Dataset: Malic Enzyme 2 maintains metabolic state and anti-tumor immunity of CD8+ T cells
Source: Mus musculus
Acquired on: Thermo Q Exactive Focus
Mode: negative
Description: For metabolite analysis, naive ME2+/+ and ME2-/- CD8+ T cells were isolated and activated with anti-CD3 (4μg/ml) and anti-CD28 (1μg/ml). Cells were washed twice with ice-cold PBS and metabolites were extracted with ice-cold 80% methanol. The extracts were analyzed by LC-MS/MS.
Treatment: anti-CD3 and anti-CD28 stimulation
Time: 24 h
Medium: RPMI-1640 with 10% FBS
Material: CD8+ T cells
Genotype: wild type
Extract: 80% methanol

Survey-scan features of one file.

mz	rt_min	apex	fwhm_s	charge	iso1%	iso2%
92.928	3.64	6.5e6	5	-	-	-
94.925	3.66	4.5e6	7	-	-	-
92.928	3.71	6.1e6	5	-	-	-
141.017	3.71	3.0e6	30	-	-	-
92.928	3.78	5.8e6	7	-	-	-
94.925	3.83	4.1e6	8	-	-	-
94.925	3.98	3.9e6	9	-	-	-
94.925	4.01	3.6e6	3	-	-	-
92.928	4.03	5.1e6	5	-	-	-
94.925	4.08	3.6e6	6	-	-	-
92.928	4.27	4.6e6	6	-	-	-
92.928	4.72	4.4e6	13	-	-	-
816.534	4.81	3.7e6	14	1	51	27
92.928	5.02	4.5e6	14	-	-	-
70.946	5.34	3.5e6	48	-	-	-
92.928	5.48	4.8e6	10	-	-	-
92.928	5.63	4.7e6	6	-	-	-
70.946	5.63	3.7e6	20	-	-	-
70.946	5.72	3.6e6	5	-	-	-
92.928	5.96	4.6e6	6	-	-	-
70.946	5.98	3.8e6	16	-	-	-
72.943	6.21	3.0e6	102	-	-	-
195.977	6.25	3.4e6	115	-	-	-
70.946	6.27	3.9e6	8	-	-	-
70.946	6.45	3.9e6	11	-	-	-
70.946	6.65	4.0e6	7	-	-	-
195.977	6.80	3.7e6	43	-	-	-
72.943	6.80	3.2e6	49	-	-	-
70.946	6.82	4.2e6	23	-	-	-
92.928	6.83	4.8e6	29	-	-	-
140.976	6.98	3.9e6	66	-	-	-
72.943	7.09	3.2e6	9	-	-	-
70.946	7.11	4.0e6	9	-	-	-
92.928	7.12	5.0e6	8	-	-	-
87.973	7.15	2.2e6	157	-	-	-
92.928	7.21	5.2e6	16	-	-	-
142.973	7.23	4.0e6	196	-	-	-
193.979	7.23	3.0e6	218	-	-	-
72.943	7.50	3.6e6	53	-	-	-
70.946	7.56	4.3e6	25	-	-	-
92.928	7.58	5.4e6	15	-	-	-
92.928	7.78	6.1e6	10	-	-	-
558.335	7.90	1.4e7	5	1	27	30
508.342	7.90	6.2e6	5	1	28	6
556.319	7.90	4.7e6	5	1	29	24
582.379	7.90	4.1e6	5	1	31	6
506.326	7.90	2.3e6	5	1	26	-
530.303	7.93	2.1e7	5	1	27	32
480.311	7.93	1.7e7	5	1	27	4
554.348	7.93	6.4e6	5	1	28	4
94.925	7.93	4.8e6	45	-	-	-
92.928	7.96	6.9e6	9	-	-	-
452.279	7.96	2.5e6	5	1	19	-
94.925	8.07	5.2e6	10	-	-	-
70.946	8.07	3.4e6	23	-	-	-
142.973	8.07	3.1e6	22	-	-	-
94.925	8.22	5.2e6	9	-	-	-
89.025	8.25	4.8e6	26	-	-	-
94.925	8.29	5.5e6	3	-	-	-
89.025	8.29	5.0e6	3	-	-	-
92.928	8.32	7.7e6	9	-	-	-
89.025	8.36	5.3e6	5	-	-	-
182.931	8.39	8.4e6	4	1	12	44
89.025	8.39	5.6e6	4	-	-	-
155.911	8.39	2.3e6	4	-	-	-
89.025	8.40	5.8e6	6	-	-	-
211.947	8.40	2.8e6	3	-	-	-
210.950	8.40	2.4e6	3	-	-	-
112.986	8.49	2.4e6	9	-	-	-
89.025	8.55	6.0e6	5	-	-	-
89.025	8.74	8.3e6	7	1	0	-
112.986	8.79	3.1e6	19	-	-	-
174.957	8.91	3.7e6	26	-	-	-
89.025	8.93	9.5e6	13	-	-	-
89.025	8.99	1.0e7	4	-	-	-
530.111	8.99	3.0e6	12	1	25	14
112.986	9.00	3.5e6	19	1	4	4
89.025	9.02	2.1e7	6	-	-	-
89.025	9.06	1.8e7	4	-	-	-
89.025	9.10	2.5e7	4	-	-	-
188.972	9.13	7.9e6	54	-	-	-
89.025	9.17	5.3e7	7	1	3	-
89.025	9.19	6.0e7	6	1	3	-
174.002	9.20	2.4e6	11	-	-	-
89.025	9.23	6.8e7	4	-	-	-
174.957	9.23	5.3e6	26	1	4	2
112.986	9.23	3.2e6	17	-	-	-
89.025	9.28	8.0e7	6	1	3	1
201.039	9.29	6.2e6	14	1	7	-
187.042	9.29	6.1e6	11	1	7	1
174.002	9.29	2.6e6	10	1	4	2
89.025	9.31	8.0e7	6	1	0	1
307.113	9.34	2.9e6	11	1	16	5
218.104	9.36	4.5e6	8	1	10	-
89.025	9.40	2.4e7	5	-	-	-
202.988	9.40	1.1e7	15	1	5	1
187.010	9.40	2.6e6	17	1	6	14
217.004	9.42	1.4e7	5	-	-	-
127.002	9.43	4.0e6	13	1	4	-
128.036	9.45	1.0e7	6	-	-	-
